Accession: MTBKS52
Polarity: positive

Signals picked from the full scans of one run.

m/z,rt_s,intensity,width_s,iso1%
321.071,286,4.6e1,3,-
171.998,286,1.6e1,5,-
111.989,287,2.2e1,12,-
110.022,287,1.6e1,9,-
100.510,287,1.5e1,7,-
578.166,287,1.4e1,4,-
625.189,287,1.3e1,7,-
596.178,288,1.7e1,3,-
169.982,288,1.5e1,8,-
112.019,289,2.2e1,16,-
158.009,289,2.2e1,4,-
102.018,289,1.5e1,4,-
128.954,290,4.7e1,3,-
428.075,291,3.5e1,2,63
429.078,291,2.2e1,2,-
812.671,291,3.2e1,3,-
147.047,291,2.9e1,5,-
679.093,291,2.7e1,3,-
745.368,291,1.2e1,3,-
1225.255,291,1.1e1,4,-
795.141,292,4.1e1,4,27
1594.370,292,3.4e1,4,121
809.152,292,2.0e1,2,-
813.689,292,1.7e1,3,-
784.181,292,1.3e1,3,-
800.909,292,1.2e1,4,-
763.202,292,1.1e1,3,-
797.674,292,4.6e1,4,89
827.139,292,4.2e1,4,-
1542.452,292,2.9e1,2,-
769.209,292,1.2e1,4,-
793.208,293,4.8e1,4,-
770.209,293,3.6e1,3,-
413.069,293,3.2e1,4,-
1597.373,293,1.7e1,3,-
785.197,293,1.6e1,4,-
649.102,293,3.0e1,4,-
577.171,294,3.1e1,2,-
625.176,294,2.1e1,4,-
509.136,294,4.3e1,4,-
626.295,295,2.7e1,4,-
851.261,295,1.6e1,3,-
154.997,296,1.2e1,4,-
114.972,296,1.1e1,5,-
410.227,296,1.5e1,3,-
111.984,297,2.1e1,11,-
159.971,297,1.2e1,4,-
102.017,297,1.0e1,6,-
595.171,298,3.1e1,9,-
273.174,298,1.4e1,5,-
186.962,299,5.1e1,7,-
100.511,300,1.3e1,8,-
169.986,300,1.2e1,8,-
112.021,300,2.1e1,5,-
169.981,300,1.4e1,12,-
172.000,300,1.3e1,7,-
128.953,301,4.8e1,2,-
141.964,301,4.0e1,48,-
158.006,301,2.9e1,20,-
801.228,301,2.5e1,3,-
437.155,301,1.2e1,3,-
139.993,301,1.1e1,4,-
569.318,302,1.6e1,4,-
596.293,303,5.1e1,4,-
112.965,303,1.6e1,8,-
638.199,303,1.3e1,3,-
331.094,303,1.9e1,3,-
130.014,304,1.5e1,10,-
219.142,304,1.4e1,4,-
112.017,305,2.0e1,4,-
579.178,305,2.5e1,5,-
351.078,305,9.6e0,8,-
478.122,306,2.0e1,3,-
479.129,306,1.4e1,2,-
139.989,307,1.1e1,5,-
539.267,307,4.1e1,3,-
743.219,307,4.0e1,4,-
111.987,307,2.0e1,10,-
110.020,308,2.1e1,15,-
787.222,308,3.5e1,3,-
115.970,308,1.6e1,10,-
553.260,308,1.5e1,8,-
569.199,308,1.2e1,4,-
336.189,311,4.8e1,6,-
639.194,311,3.7e1,3,-
114.975,311,1.3e1,8,-
154.994,311,1.1e1,3,-
171.993,312,1.2e1,5,-
433.118,313,2.7e1,4,-
241.894,313,1.3e1,5,-
156.976,313,1.7e1,7,-
112.956,313,1.2e1,10,-
169.981,314,1.4e1,3,-
159.971,315,1.3e1,12,-
141.966,316,3.5e1,4,-
158.009,316,2.6e1,6,-
145.933,317,1.2e1,8,-
1532.324,318,2.4e1,3,-
541.137,318,1.2e1,2,-
830.183,318,1.7e1,4,-
